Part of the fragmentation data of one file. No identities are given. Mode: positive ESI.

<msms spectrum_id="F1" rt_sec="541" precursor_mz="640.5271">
<x>71.1703 640.5273</x>
<rel_int>5 100</rel_int>
</msms>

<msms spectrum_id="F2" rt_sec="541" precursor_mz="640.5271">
<x>71.1703 227.2007 640.5274</x>
<rel_int>5 3 100</rel_int>
</msms>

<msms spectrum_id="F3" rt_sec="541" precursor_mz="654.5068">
<x>72.7235 654.5054</x>
<rel_int>5 100</rel_int>
</msms>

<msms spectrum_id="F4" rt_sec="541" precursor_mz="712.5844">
<x>79.1767 495.4406 712.5836</x>
<rel_int>5 3 100</rel_int>
</msms>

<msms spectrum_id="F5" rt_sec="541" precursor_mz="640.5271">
<x>71.1702 640.5270</x>
<rel_int>5 100</rel_int>
</msms>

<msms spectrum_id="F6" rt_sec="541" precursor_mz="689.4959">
<x>689.4974</x>
<rel_int>100</rel_int>
</msms>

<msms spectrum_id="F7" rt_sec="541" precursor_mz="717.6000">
<x>717.6000</x>
<rel_int>100</rel_int>
</msms>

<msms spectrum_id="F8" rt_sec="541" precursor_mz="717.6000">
<x>79.7340 517.4211 717.6012</x>
<rel_int>5 4 100</rel_int>
</msms>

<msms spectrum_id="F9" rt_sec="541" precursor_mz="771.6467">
<x>771.6467</x>
<rel_int>100</rel_int>
</msms>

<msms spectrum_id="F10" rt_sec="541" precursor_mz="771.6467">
<x>85.7394 771.6458</x>
<rel_int>5 100</rel_int>
</msms>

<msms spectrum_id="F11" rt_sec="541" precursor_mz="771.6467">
<x>85.7394 771.6473</x>
<rel_int>5 100</rel_int>
</msms>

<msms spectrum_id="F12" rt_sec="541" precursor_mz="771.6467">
<x>85.7393 771.6470</x>
<rel_int>5 100</rel_int>
</msms>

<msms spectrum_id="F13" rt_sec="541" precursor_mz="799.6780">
<x>799.6780</x>
<rel_int>100</rel_int>
</msms>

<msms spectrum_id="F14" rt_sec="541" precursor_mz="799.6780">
<x>95.0855 109.1012 517.4233 543.4385 599.5012 799.6785</x>
<rel_int>1 1 1 1 1 100</rel_int>
</msms>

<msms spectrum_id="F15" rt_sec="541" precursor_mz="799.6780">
<x>88.8540 799.6780</x>
<rel_int>5 100</rel_int>
</msms>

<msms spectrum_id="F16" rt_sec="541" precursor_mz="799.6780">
<x>88.8540 799.6783</x>
<rel_int>5 100</rel_int>
</msms>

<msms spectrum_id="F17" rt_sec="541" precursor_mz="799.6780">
<x>88.8540 799.6790</x>
<rel_int>5 100</rel_int>
</msms>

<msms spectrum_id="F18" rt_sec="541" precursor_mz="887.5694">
<x>887.5695</x>
<rel_int>100</rel_int>
</msms>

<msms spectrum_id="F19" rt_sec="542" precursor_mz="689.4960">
<x>689.4961</x>
<rel_int>100</rel_int>
</msms>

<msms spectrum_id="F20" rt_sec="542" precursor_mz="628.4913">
<x>69.8328 628.4913</x>
<rel_int>5 100</rel_int>
</msms>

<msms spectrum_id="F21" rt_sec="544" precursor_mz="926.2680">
<x>924.2689 926.2681</x>
<rel_int>100 80</rel_int>
</msms>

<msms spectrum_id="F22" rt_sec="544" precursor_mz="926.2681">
<x>285.0094 299.0609 355.0699 356.0705 357.0680 359.0283 371.1011 372.1016 373.0993 429.0882 430.0888 431.0870 445.1198 446.1212 447.1183 891.2319 926.2672</x>
<rel_int>49 43 97 48 59 33 93 48 60 57 37 57 39 28 40 38 100</rel_int>
</msms>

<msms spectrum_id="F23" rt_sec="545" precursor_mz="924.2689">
<x>149.0450 223.0638 225.0431 281.0511 285.0097 299.0617 341.0172 355.0699 359.0286 371.1013 429.0885 445.1198 889.2325 924.2665</x>
<rel_int>15 17 14 18 37 33 11 100 30 91 63 46 13 32</rel_int>
</msms>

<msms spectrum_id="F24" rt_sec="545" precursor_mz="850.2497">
<x>850.2501</x>
<rel_int>100</rel_int>
</msms>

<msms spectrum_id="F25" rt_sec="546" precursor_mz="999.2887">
<x>998.2881 999.2889</x>
<rel_int>100 92</rel_int>
</msms>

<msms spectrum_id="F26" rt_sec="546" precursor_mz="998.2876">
<x>114.0732 149.0450 167.0557 221.0846 223.0633 225.0430 239.0951 281.0511 285.0100 297.0808 299.0620 324.9866 341.0172 355.0702 356.0716 359.0289 371.1014 372.1023 415.0354 429.0887 445.1200 503.1078 519.1376 963.2510 998.2914</x>
<rel_int>4 12 7 6 15 15 6 17 38 8 41 4 9 90 6 33 100 7 5 59 54 23 9 18 53</rel_int>
</msms>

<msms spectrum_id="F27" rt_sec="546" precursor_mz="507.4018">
<x>507.4018</x>
<rel_int>100</rel_int>
</msms>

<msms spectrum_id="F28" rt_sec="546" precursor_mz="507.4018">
<x>56.3783 507.4018</x>
<rel_int>5 100</rel_int>
</msms>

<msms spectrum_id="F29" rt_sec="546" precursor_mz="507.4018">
<x>56.3783 507.4017</x>
<rel_int>5 100</rel_int>
</msms>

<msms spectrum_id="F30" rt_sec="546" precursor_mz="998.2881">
<x>281.0511 285.0096 299.0618 355.0699 359.0284 371.1012 429.0884 445.1198 503.1069 998.2891</x>
<rel_int>19 37 40 100 34 97 62 50 24 45</rel_int>
</msms>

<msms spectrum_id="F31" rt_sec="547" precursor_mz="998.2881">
<x>149.0450 223.0635 225.0429 281.0510 285.0096 299.0617 341.0181 355.0699 359.0282 371.1011 429.0886 445.1197 503.1071 913.5847 963.2511 998.2958</x>
<rel_int>17 17 15 19 38 45 12 100 36 93 60 49 22 17 16 47</rel_int>
</msms>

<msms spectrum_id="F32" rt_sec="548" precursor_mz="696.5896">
<x>696.5897</x>
<rel_int>100</rel_int>
</msms>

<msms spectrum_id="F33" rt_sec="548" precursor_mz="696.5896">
<x>77.3996 696.5894</x>
<rel_int>5 100</rel_int>
</msms>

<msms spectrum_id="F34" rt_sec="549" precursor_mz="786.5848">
<x>786.5849</x>
<rel_int>100</rel_int>
</msms>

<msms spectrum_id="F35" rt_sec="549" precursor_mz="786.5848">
<x>87.3992 786.5853</x>
<rel_int>5 100</rel_int>
</msms>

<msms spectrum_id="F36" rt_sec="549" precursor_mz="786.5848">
<x>87.3992 786.5856</x>
<rel_int>5 100</rel_int>
</msms>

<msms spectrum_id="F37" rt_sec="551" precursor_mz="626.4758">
<x>626.4759</x>
<rel_int>100</rel_int>
</msms>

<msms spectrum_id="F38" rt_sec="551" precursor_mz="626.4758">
<x>69.6088 626.4758</x>
<rel_int>5 100</rel_int>
</msms>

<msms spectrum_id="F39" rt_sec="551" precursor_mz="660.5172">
<x>630.5063 660.5173</x>
<rel_int>11 100</rel_int>
</msms>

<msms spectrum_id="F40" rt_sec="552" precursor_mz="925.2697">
<x>371.1012</x>
<rel_int>100</rel_int>
</msms>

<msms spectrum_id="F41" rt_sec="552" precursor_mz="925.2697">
<x>920.2716 921.2726 922.2717 923.2699 925.2700</x>
<rel_int>100 90 85 44 85</rel_int>
</msms>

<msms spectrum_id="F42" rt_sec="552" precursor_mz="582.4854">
<x>64.7210 582.4854</x>
<rel_int>5 100</rel_int>
</msms>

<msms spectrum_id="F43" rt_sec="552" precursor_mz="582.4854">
<x>64.7210 582.4856</x>
<rel_int>5 100</rel_int>
</msms>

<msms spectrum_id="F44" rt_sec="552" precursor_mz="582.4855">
<x>64.7210 582.4855</x>
<rel_int>5 100</rel_int>
</msms>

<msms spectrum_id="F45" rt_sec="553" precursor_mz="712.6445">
<x>712.6447</x>
<rel_int>100</rel_int>
</msms>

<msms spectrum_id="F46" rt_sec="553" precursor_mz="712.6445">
<x>495.4405</x>
<rel_int>100</rel_int>
</msms>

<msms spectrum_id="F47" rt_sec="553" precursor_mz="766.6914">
<x>766.6915</x>
<rel_int>100</rel_int>
</msms>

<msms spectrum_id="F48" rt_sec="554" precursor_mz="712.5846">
<x>439.3777 495.4403 712.5843</x>
<rel_int>12 19 100</rel_int>
</msms>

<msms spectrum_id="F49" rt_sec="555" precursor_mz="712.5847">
<x>712.5847</x>
<rel_int>100</rel_int>
</msms>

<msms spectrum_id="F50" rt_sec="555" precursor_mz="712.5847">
<x>79.1768 694.5740 712.5847</x>
<rel_int>5 6 100</rel_int>
</msms>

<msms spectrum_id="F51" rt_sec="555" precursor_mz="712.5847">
<x>79.1767 712.5835</x>
<rel_int>5 100</rel_int>
</msms>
